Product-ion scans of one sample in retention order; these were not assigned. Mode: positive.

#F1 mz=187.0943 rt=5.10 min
#m/z,I(rel)
60.9378,1.00
60.9735,0.07
69.1033,0.04
83.0715,0.08
93.0686,0.86
93.1093,0.08
96.9588,0.69
97.0014,0.04
107.0349,0.58
107.0756,0.03
120.9521,0.12
146.9947,0.06
154.9329,0.06
167.9213,0.18
171.1174,0.25
172.1150,0.75
172.1855,0.04
173.9168,0.35
174.8653,0.67
174.9109,0.03
174.9304,0.04

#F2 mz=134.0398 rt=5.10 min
#m/z,I(rel)
60.9854,1.00
92.8979,0.34
118.9208,0.14
121.0855,0.04
124.0667,0.04
134.0363,0.23

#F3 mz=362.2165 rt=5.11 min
#m/z,I(rel)
110.9854,0.26
140.8698,0.55
164.1434,0.26
167.0828,0.09
184.0936,0.93
197.1284,0.81
197.1673,0.05
216.9220,0.45
244.8948,0.07
245.0690,0.35
245.0874,0.12
256.0942,1.00
270.8599,0.53
272.8513,0.51
272.9366,0.05
313.2668,0.58
326.8468,0.54
329.7925,0.49

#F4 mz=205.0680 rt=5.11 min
#m/z,I(rel)
60.0908,0.21
94.9564,1.00
95.0004,0.03
98.9272,0.49
114.9020,0.47
123.1114,0.05
145.0439,0.62
146.1691,0.12
147.9125,0.39
147.9358,0.08
156.9397,0.12
160.9894,0.72

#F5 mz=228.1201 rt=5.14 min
#m/z,I(rel)
72.9387,0.15
85.0275,0.24
85.9479,0.33
105.8730,0.05
105.8838,0.03
124.1175,0.30
148.1626,0.05
156.8837,0.47
156.9130,0.03
158.9485,0.12
182.9358,0.43
185.0897,0.52
189.1937,0.09
197.0205,0.04
228.1172,1.00

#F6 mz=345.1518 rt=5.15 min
#m/z,I(rel)
136.0628,1.00
136.1035,0.05
136.1390,0.02
177.0618,0.28
177.0935,0.03
199.1760,0.09
205.1504,0.04
211.8875,0.07
250.8319,0.14
250.8484,0.07
264.7982,0.42
264.8813,0.03
268.3258,0.17
280.2908,0.09
285.8049,0.51
285.8420,0.08
285.8884,0.16
287.2237,0.02
311.0353,0.04
327.1546,0.27
327.2121,0.02
345.1470,0.28

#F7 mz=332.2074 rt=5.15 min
#m/z,I(rel)
80.9462,0.70
80.9680,0.08
80.9991,0.06
136.0627,1.00
137.8942,0.13
153.1821,0.11
198.9566,0.13
222.0381,0.04
232.1151,0.34
235.8647,0.18
247.8315,0.46
254.1159,0.27
297.8136,0.45
297.8627,0.05

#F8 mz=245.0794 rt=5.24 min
#m/z,I(rel)
85.9485,0.09
86.0968,1.00
88.9570,0.06
91.8907,0.04
99.9605,0.26
111.0524,0.34
111.9113,0.59
113.0354,0.68
113.0574,0.05
118.8866,0.07
160.8820,0.10
173.9954,0.57
174.0248,0.04
204.8510,0.18
215.0849,0.44
215.1151,0.05
226.9245,0.17
237.2996,0.26

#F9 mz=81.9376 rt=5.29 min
#m/z,I(rel)
73.7092,0.03
76.4071,0.07
81.9380,1.00

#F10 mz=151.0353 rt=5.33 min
#m/z,I(rel)
66.0177,0.20
67.0549,0.36
67.0937,0.02
68.0154,0.29
68.0517,0.02
68.9823,1.00
69.0265,0.02
69.0861,0.03
82.0107,0.04
93.8730,0.02
104.9565,0.16
112.0079,0.21
112.0448,0.02
122.9697,0.10
122.9930,0.02
135.0309,0.35
135.0860,0.02

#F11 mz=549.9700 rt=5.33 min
#m/z,I(rel)
83.0725,0.11
90.9769,0.63
123.0427,0.62
136.0620,0.58
137.0573,0.81
137.0866,0.11
139.9200,0.08
221.0836,1.00
221.1474,0.07
221.1836,0.05
307.7394,0.17
317.3370,0.09
341.9421,0.15
342.1493,0.41
343.0497,0.08
348.7036,0.55
378.8853,0.18
396.9037,0.24
396.9392,0.03
433.2892,0.32
435.1956,0.56
435.2865,0.06
457.6544,0.06
458.2351,0.23
493.9684,0.25
502.3161,0.23
522.9268,0.25
533.5408,0.12

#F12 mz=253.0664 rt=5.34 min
#m/z,I(rel)
62.9827,0.83
63.0116,0.04
69.0678,0.53
69.1032,0.03
73.0873,0.79
84.9575,0.34
85.0283,0.66
85.0769,0.02
88.9537,1.00
89.0061,0.10
98.9763,0.11
99.0907,0.03
108.9946,0.29
109.0247,0.06
133.9100,0.45
133.9759,0.02
172.0195,0.46
172.0741,0.03
208.9751,0.07
253.0634,0.76

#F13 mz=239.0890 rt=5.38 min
#m/z,I(rel)
68.9825,1.00
69.0232,0.04
72.9353,0.95
72.9613,0.08
126.9849,0.23
135.1141,0.11
161.0959,0.43
161.1422,0.03
172.8551,0.64
175.1156,0.70
178.8736,0.14
195.8648,0.16
218.7580,0.04

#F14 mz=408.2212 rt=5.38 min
#m/z,I(rel)
110.8835,0.20
115.1480,0.14
170.9915,0.20
202.7972,0.31
202.8440,0.03
263.1417,0.38
269.8302,0.19
315.8947,0.18
330.8397,0.91
330.9030,0.07
345.8583,0.03
366.7797,0.45
367.7288,0.47
367.7690,0.07
381.7262,0.28
381.7946,0.03
408.2233,1.00

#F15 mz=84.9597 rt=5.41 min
#m/z,I(rel)
84.9100,1.00
84.9424,0.04
84.9589,0.26

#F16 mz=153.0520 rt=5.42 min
#m/z,I(rel)
66.9264,0.27
67.9348,0.73
68.9410,0.38
69.9514,1.00
69.9766,0.06
69.9903,0.04
70.9562,0.52
70.9816,0.77
72.0795,0.54
84.9361,0.14
85.9437,0.25
92.9644,0.66
92.9950,0.05
95.0597,0.92
95.1175,0.03
104.9544,0.39
112.0792,0.25
127.1247,0.06

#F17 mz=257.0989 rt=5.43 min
#m/z,I(rel)
81.0712,0.59
81.0900,0.11
112.8695,0.24
164.9137,0.33
172.8576,0.61
175.0018,0.34
198.9264,0.35
216.8257,0.73
257.0992,1.00

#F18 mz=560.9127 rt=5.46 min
#m/z,I(rel)
80.9476,0.17
126.0138,0.08
136.0621,1.00
136.0976,0.06
180.2173,0.10
352.8492,0.24
352.8901,0.04
428.9327,0.11
429.7971,0.17
440.2551,0.21
478.7276,0.07
492.7847,0.38
492.9094,0.02
494.3582,0.07
541.7916,0.05
546.0395,0.30

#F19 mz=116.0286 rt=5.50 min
#m/z,I(rel)
60.9852,0.79
61.0087,0.09
72.9379,0.99
72.9614,0.12
86.0179,1.00
86.0705,0.03
92.1250,0.07

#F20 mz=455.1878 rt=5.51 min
#m/z,I(rel)
69.0401,0.07
97.0282,1.00
97.0853,0.02
122.9419,0.30
219.0736,0.20
223.9600,0.63
224.0266,0.04
253.9406,0.49
254.0048,0.04
279.6911,0.11
312.0457,0.16
355.7108,0.06
378.7417,0.08
391.7932,0.41
398.7775,0.19
403.3451,0.06
420.6765,0.12
455.1845,0.62

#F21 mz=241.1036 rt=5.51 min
#m/z,I(rel)
74.9309,0.61
87.0430,0.95
138.9900,0.05
165.0838,0.10
172.8583,0.14
172.9454,0.10
173.8790,0.18
204.9016,1.00
204.9647,0.07
241.1039,0.14

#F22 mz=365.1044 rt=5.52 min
#m/z,I(rel)
64.0154,1.00
64.0431,0.06
64.0542,0.06
83.9684,0.26
153.1315,0.09
196.9331,0.10
240.9688,0.07
240.9797,0.03
285.9526,0.04
287.9862,0.07
309.2362,0.47
360.9992,0.21

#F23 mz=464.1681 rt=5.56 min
#m/z,I(rel)
174.0392,0.79
178.0363,0.13
232.0798,0.40
256.8981,1.00
256.9688,0.08
358.6783,0.16
362.1696,0.10
404.7043,0.23
404.7394,0.07
405.7969,0.35
412.9417,0.11
412.9698,0.07
418.9874,0.22
423.9444,0.22
445.7805,0.30

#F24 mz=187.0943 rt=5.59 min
#m/z,I(rel)
86.0967,1.00
86.9478,0.63
86.9861,0.04
100.9571,0.95
100.9845,0.07
130.9090,0.12
145.9092,0.32
175.1030,0.03

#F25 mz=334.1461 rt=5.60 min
#m/z,I(rel)
136.0602,1.00
233.8363,0.56
234.8690,0.57
252.8142,0.31
270.8549,0.45
319.3804,0.14
334.1458,0.38

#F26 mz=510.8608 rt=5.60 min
#m/z,I(rel)
112.0074,0.80
145.1866,0.06
152.0554,0.30
329.6826,0.11
335.7620,0.17
337.3253,0.14
339.8426,0.31
351.2820,0.13
351.3280,0.09
363.0600,0.06
365.8695,0.27
370.8950,0.05
371.0558,0.07
383.9999,0.04
415.2370,0.89
415.3275,0.04
415.6905,0.19
421.2256,0.93
421.2955,0.06
426.4283,0.82
437.2470,0.50
476.6703,1.00
476.7712,0.03

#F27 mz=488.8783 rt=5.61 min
#m/z,I(rel)
136.0580,0.24
136.1390,0.07
192.0483,0.43
235.0697,0.79
236.0747,0.36
269.8353,0.08
321.8240,0.38
325.3634,0.11
325.3822,0.09
338.7145,0.22
338.7453,0.06
366.3193,0.09
377.7108,0.45
419.7446,0.23
420.7939,1.00
420.8812,0.06
422.1118,0.08
432.7806,0.22
448.4131,0.05

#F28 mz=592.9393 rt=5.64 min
#m/z,I(rel)
85.0487,0.16
136.0616,1.00
136.1301,0.02
138.0410,0.04
217.1303,0.06
241.7688,0.04
324.7174,0.06
342.1295,0.08
342.1801,0.01
446.8821,0.04
446.9923,0.02
475.8182,0.15
496.9962,0.05
498.5952,0.05
500.8200,0.02
502.7216,0.11
502.9079,0.08
502.9520,0.03
518.3063,0.20
552.7238,0.09
557.7623,0.07
560.9109,0.62
561.0021,0.03
561.0466,0.02
561.5623,0.04
563.2631,0.03
577.1639,0.02

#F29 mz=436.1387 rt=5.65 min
#m/z,I(rel)
129.9323,0.25
130.0467,0.43
135.0520,0.66
136.0632,0.29
149.8600,0.07
149.9409,0.81
149.9756,0.09
164.0538,0.49
176.0043,0.10
186.0605,0.62
289.2856,0.10
312.8466,0.10
312.9817,0.10
343.6678,0.23
353.8545,1.00
353.9420,0.06
361.8203,0.43
363.8066,0.23
369.9107,0.05
380.8257,0.29
436.1333,0.45

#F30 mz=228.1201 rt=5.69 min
#m/z,I(rel)
74.0176,0.03
84.9589,1.00
88.9043,0.06
112.8985,0.16
112.9209,0.03
123.1163,0.34
123.1500,0.03
129.0521,0.24
129.0804,0.03
145.9269,0.53
145.9771,0.02
156.8894,0.37
156.9478,0.02
228.1168,0.21

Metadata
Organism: Homo sapiens
Mass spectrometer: 6540 Q-TOF LC/MS
Study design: Human MAIT cells from healthy donors were stimulated for 16 h with cytokines (IL-12/IL-18), anti-CD3/CD28 antibodies or both, and compared with unstimulated cells. The study asks how TCR-dependent and TCR-independent stimulation change the intracellular metabolome.
Time: 16 h
Material: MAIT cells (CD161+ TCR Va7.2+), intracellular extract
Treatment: unstimulated control
Data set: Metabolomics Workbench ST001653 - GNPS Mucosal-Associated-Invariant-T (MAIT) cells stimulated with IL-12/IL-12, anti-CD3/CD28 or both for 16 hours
